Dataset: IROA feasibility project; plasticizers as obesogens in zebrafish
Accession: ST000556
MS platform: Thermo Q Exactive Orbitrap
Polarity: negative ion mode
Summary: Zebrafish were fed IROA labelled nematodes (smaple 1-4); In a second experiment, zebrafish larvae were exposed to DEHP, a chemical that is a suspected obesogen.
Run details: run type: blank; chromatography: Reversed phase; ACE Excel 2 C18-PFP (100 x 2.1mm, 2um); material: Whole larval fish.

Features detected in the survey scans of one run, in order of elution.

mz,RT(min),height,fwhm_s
274.940,0.63,2.6e4,2
624.822,0.63,2.6e4,1
652.852,0.64,1.8e5,2
756.853,0.64,1.0e5,1
925.824,0.64,7.6e4,2
754.842,0.64,5.6e4,1
758.355,0.64,5.1e4,1
618.862,0.64,4.8e4,1
602.843,0.64,4.8e4,1
959.810,0.64,4.7e4,1
822.826,0.64,4.5e4,1
249.371,0.64,3.9e4,2
698.873,0.64,2.9e4,1
623.392,0.64,2.7e4,1
402.913,0.64,1.7e5,2
514.860,0.64,1.1e5,2
687.859,0.64,9.0e4,1
721.856,0.64,8.7e4,1
558.881,0.64,8.3e4,2
866.805,0.64,8.3e4,1
184.970,0.64,6.5e4,2
892.826,0.64,6.1e4,1
208.937,0.64,5.9e4,1
380.928,0.64,5.1e4,2
670.858,0.64,5.0e4,2
583.857,0.64,4.8e4,1
855.824,0.64,4.7e4,1
426.925,0.64,4.7e4,2
479.861,0.64,4.5e4,1
195.986,0.64,3.9e4,1
756.348,0.64,3.6e4,1
142.996,0.64,3.5e4,2
656.379,0.64,3.1e4,1
562.896,0.64,3.0e4,1
289.952,0.64,2.9e4,1
121.986,0.64,2.6e4,1
725.372,0.64,1.9e5,1
757.860,0.64,1.8e5,1
446.875,0.64,1.8e5,2
926.813,0.64,1.6e5,2
825.846,0.64,1.6e5,1
378.888,0.64,1.3e5,2
688.862,0.64,1.3e5,1
468.882,0.64,1.2e5,2
691.382,0.64,1.2e5,1
963.333,0.64,1.0e5,1
893.832,0.64,1.0e5,1
730.833,0.64,9.7e4,1
823.843,0.64,8.7e4,1
934.786,0.64,7.7e4,1
716.812,0.64,7.2e4,1
761.843,0.64,7.0e4,1
692.843,0.64,6.8e4,1
724.365,0.64,5.6e4,1
551.880,0.64,5.5e4,1
994.809,0.64,5.3e4,1
824.834,0.64,4.8e4,1
997.327,0.64,4.7e4,1
298.906,0.64,3.8e4,1
626.873,0.64,1.8e4,1
390.892,0.65,2.0e5,1
929.334,0.65,1.8e5,1
689.868,0.65,1.5e5,1
458.881,0.65,1.5e5,1
526.868,0.65,1.2e5,1
594.855,0.65,1.2e5,1
662.840,0.65,9.9e4,1
798.816,0.65,9.4e4,1
157.979,0.65,8.9e4,2
693.855,0.65,8.3e4,1
140.980,0.65,7.3e4,2
292.951,0.65,6.3e4,2
928.326,0.65,5.0e4,1
690.374,0.65,4.6e4,1
215.010,0.65,4.4e4,36
549.865,0.65,3.7e4,1
151.997,0.65,3.5e4,1
98.955,0.65,3.4e4,1
723.357,0.65,1.9e4,1
622.891,0.65,9.1e4,1
958.808,0.65,4.6e4,1
113.981,0.65,6.3e4,1
148.944,0.66,1.9e5,1
226.887,0.66,1.7e5,1
418.799,0.66,1.2e5,1
708.594,0.67,1.9e5,1
476.756,0.67,1.8e5,1
714.629,0.67,1.7e5,1
614.642,0.67,1.7e5,1
764.554,0.67,1.5e5,1
766.551,0.67,1.3e5,1
832.540,0.67,1.3e5,1
774.580,0.67,1.2e5,1
776.584,0.67,1.1e5,1
824.508,0.67,2.0e5,1
822.516,0.67,1.8e5,1
610.626,0.67,1.7e5,1
704.596,0.67,1.6e5,1
613.643,0.67,1.5e5,1
643.623,0.67,1.3e5,1
